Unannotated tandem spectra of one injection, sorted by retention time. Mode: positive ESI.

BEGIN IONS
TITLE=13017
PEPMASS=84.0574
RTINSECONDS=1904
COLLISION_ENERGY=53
56.050 100
53.002 69
END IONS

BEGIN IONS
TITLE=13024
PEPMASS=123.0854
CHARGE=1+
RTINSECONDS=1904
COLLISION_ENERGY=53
123.086 100
80.050 19
95.061 17
96.044 14
92.004 12
78.034 9
END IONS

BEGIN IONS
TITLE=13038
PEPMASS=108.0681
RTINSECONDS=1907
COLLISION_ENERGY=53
63.000 100
57.994 32
54.029 30
END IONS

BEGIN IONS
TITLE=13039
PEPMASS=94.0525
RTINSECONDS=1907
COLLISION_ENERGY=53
52.019 100
94.053 81
52.025 54
END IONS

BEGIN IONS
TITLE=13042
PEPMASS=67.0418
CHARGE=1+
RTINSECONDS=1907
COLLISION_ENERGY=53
50.513 100
END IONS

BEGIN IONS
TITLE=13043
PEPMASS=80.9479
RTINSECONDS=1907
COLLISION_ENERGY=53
54.034 100
53.998 47
62.986 1
END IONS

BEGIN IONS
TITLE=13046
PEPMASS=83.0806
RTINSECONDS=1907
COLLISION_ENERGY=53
74.096 100
60.350 80
61.833 71
END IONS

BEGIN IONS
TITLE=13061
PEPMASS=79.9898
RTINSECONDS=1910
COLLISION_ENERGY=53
74.645 100
70.153 94
56.470 94
END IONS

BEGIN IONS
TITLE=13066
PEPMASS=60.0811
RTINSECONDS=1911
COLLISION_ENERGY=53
60.081 100
60.045 10
END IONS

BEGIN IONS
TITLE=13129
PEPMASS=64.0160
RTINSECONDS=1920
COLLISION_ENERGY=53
64.018 100
END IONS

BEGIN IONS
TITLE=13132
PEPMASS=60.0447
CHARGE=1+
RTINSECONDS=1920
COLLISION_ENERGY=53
60.081 100
60.045 11
END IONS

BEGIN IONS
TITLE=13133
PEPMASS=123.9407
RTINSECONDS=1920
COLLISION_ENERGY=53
77.091 100
79.054 62
59.068 30
END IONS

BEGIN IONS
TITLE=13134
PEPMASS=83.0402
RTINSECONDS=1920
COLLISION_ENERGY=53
78.102 100
61.927 98
66.401 92
56.834 90
END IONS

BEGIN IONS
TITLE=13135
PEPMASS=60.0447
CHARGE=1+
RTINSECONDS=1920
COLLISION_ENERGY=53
56.102 100
END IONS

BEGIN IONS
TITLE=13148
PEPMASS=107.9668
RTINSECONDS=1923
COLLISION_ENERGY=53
63.000 100
67.042 41
END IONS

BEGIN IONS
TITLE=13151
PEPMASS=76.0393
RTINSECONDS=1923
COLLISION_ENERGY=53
58.065 100
59.201 31
52.020 30
52.687 28
58.484 26
62.354 26
END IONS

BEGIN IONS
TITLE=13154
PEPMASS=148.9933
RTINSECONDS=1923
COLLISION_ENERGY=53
92.003 100
96.031 59
79.961 57
70.051 56
END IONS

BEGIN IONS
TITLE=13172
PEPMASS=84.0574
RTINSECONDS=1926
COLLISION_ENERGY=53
56.050 100
53.003 41
55.062 34
END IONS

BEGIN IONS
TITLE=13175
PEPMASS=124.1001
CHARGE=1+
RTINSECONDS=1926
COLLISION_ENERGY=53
77.092 100
79.054 33
59.068 19
END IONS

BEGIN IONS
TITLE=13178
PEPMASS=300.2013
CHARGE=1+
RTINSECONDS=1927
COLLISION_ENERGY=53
283.176 100
89.060 39
208.837 23
88.107 21
END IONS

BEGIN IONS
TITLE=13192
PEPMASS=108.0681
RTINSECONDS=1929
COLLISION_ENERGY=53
63.000 100
105.573 52
98.457 41
75.476 40
58.448 38
END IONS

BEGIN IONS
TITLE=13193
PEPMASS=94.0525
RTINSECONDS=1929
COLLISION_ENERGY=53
52.019 100
92.003 92
79.946 65
73.944 60
END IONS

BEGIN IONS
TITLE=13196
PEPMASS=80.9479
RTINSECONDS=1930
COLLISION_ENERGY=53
54.034 100
53.998 44
67.029 2
END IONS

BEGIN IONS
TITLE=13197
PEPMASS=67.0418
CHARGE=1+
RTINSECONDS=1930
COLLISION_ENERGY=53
54.128 100
END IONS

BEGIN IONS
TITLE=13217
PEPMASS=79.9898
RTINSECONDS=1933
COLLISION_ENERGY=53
76.048 100
64.596 100
END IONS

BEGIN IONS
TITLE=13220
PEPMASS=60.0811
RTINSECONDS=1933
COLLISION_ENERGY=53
60.081 100
60.045 12
END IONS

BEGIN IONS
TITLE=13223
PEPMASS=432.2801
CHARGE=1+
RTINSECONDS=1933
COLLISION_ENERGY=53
92.001 100
415.253 62
89.060 53
432.281 53
418.056 38
300.023 28
93.041 24
END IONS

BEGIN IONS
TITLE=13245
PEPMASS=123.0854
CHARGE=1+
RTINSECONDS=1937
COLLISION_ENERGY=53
123.086 100
80.050 26
95.068 13
95.061 10
END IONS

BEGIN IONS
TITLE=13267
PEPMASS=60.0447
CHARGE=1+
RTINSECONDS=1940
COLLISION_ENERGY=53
54.197 100
END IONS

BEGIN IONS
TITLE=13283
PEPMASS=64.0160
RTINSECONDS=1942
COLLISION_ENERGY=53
64.018 100
51.985 76
50.068 67
END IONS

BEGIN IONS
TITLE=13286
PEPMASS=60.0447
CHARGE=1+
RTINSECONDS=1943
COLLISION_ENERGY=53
60.081 100
60.045 11
END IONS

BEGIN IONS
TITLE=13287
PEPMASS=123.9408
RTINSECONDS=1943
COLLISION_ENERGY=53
77.091 100
59.068 27
58.061 21
67.930 21
82.945 20
72.048 17
53.039 17
END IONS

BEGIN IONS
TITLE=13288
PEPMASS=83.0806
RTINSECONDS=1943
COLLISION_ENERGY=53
77.341 100
56.840 86
END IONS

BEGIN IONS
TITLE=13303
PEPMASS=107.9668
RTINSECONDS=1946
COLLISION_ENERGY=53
63.000 100
66.034 34
70.905 24
59.996 23
END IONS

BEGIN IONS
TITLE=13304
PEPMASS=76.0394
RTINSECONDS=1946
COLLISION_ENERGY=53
58.065 100
68.584 56
56.872 53
72.982 53
END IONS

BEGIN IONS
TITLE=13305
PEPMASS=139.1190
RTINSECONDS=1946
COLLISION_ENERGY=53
121.040 100
92.110 100
98.060 52
93.045 33
61.019 32
END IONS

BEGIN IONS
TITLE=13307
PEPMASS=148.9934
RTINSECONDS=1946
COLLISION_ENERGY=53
92.000 100
92.005 82
136.364 76
96.597 69
122.329 69
108.720 68
73.981 63
58.101 58
END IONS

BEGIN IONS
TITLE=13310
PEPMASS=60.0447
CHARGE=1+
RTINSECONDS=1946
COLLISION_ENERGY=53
52.752 100
END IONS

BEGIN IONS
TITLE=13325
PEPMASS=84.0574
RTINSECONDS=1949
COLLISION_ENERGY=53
56.050 100
77.756 36
57.294 33
END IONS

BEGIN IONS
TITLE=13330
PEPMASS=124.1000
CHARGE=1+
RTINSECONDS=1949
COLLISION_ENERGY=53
77.091 100
92.000 62
59.068 32
79.054 25
65.045 18
END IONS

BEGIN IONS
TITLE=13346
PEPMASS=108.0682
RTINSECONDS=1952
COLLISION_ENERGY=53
63.000 100
96.009 41
END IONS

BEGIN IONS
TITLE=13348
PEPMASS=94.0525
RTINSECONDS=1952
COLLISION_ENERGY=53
52.019 100
94.053 92
71.950 66
END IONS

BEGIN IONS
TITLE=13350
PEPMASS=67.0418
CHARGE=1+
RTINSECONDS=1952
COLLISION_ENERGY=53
63.006 100
END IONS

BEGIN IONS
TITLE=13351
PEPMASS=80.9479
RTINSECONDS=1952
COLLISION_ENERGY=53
54.034 100
53.998 46
75.056 2
END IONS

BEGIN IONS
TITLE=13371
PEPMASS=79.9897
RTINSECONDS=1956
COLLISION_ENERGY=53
59.334 100
62.022 98
END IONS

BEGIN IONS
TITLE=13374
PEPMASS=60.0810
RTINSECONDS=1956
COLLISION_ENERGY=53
60.081 100
60.045 10
END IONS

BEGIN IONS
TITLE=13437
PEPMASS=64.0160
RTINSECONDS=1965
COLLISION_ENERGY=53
64.019 100
60.943 50
59.760 48
52.832 41
END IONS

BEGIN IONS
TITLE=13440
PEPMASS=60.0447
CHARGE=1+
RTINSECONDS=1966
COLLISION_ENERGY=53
60.081 100
60.045 11
END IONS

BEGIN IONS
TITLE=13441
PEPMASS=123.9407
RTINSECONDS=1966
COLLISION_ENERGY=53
77.091 100
92.002 99
59.068 40
82.945 31
74.027 23
56.926 23
END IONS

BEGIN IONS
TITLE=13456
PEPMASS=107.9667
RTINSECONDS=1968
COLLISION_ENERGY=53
63.000 100
67.042 59
58.052 37
END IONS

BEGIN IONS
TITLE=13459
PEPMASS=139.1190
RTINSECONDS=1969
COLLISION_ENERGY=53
121.040 100
98.061 88
92.110 86
91.999 52
70.066 36
END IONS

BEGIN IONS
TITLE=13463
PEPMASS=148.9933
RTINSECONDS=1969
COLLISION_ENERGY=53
92.003 100
51.983 29
79.079 27
82.561 26
97.225 26
105.543 25
88.844 24
71.551 23
END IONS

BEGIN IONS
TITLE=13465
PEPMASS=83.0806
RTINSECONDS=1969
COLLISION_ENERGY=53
54.401 100
END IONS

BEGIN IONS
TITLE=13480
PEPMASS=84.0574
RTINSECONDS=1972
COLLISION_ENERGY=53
56.050 100
53.002 32
END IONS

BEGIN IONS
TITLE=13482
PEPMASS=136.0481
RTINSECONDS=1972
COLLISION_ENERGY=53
119.035 100
92.000 51
92.024 49
75.111 38
END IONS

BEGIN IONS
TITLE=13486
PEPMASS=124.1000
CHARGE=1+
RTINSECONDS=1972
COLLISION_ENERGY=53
77.091 100
85.005 26
59.068 26
END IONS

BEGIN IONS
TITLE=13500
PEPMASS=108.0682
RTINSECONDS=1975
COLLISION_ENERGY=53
63.000 100
92.003 26
102.967 26
64.883 24
66.034 22
END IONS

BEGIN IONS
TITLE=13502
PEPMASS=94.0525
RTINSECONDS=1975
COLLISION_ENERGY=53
52.019 100
94.053 68
76.220 61
73.288 60
73.477 59
52.743 59
75.627 55
END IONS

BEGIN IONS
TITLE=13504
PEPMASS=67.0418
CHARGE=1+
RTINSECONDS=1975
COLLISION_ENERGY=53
67.029 100
66.034 89
67.037 21
END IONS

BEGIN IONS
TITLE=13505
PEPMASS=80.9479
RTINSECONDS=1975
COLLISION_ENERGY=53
54.034 100
53.998 48
51.665 2
51.643 2
56.876 2
END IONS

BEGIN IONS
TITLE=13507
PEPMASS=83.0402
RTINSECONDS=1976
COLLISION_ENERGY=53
53.414 100
77.775 96
61.172 80
END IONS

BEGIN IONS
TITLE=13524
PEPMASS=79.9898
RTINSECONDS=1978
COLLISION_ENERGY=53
50.083 100
51.243 91
END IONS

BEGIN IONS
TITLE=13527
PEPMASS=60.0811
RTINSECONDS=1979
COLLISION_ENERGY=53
60.081 100
60.045 12
58.956 1
60.005 1
END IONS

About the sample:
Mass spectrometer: Thermo Q Exactive Orbitrap
Study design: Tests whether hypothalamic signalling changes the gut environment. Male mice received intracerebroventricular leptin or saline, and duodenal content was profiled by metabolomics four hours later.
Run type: blank
Project: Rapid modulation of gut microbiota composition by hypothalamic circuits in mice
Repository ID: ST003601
